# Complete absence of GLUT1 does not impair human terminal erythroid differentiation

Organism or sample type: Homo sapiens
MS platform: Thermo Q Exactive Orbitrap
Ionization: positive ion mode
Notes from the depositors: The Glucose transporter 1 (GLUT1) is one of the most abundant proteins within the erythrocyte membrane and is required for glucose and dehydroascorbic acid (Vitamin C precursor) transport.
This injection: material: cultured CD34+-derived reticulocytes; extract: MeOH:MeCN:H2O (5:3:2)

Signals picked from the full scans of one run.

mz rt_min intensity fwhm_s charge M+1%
113.0907 4.87 9.7e3 8 - -
341.0032 4.87 8.9e3 6 - -
168.9193 4.88 8.7e3 8 - -
139.0391 4.89 7.9e3 3 - -
78.5012 4.91 1.1e4 7 - -
131.9692 4.91 8.5e3 7 - -
121.0287 4.92 9.5e3 15 - -
70.5152 4.93 7.5e3 5 - -
197.1536 4.94 8.5e3 8 - -
115.9644 4.95 1.4e5 5 - -
159.0835 4.95 9.7e3 7 - -
166.9430 4.95 8.4e3 9 - -
239.2367 4.95 7.7e3 5 - -
115.0393 4.96 9.2e3 3 - -
97.0290 4.99 8.7e3 5 - -
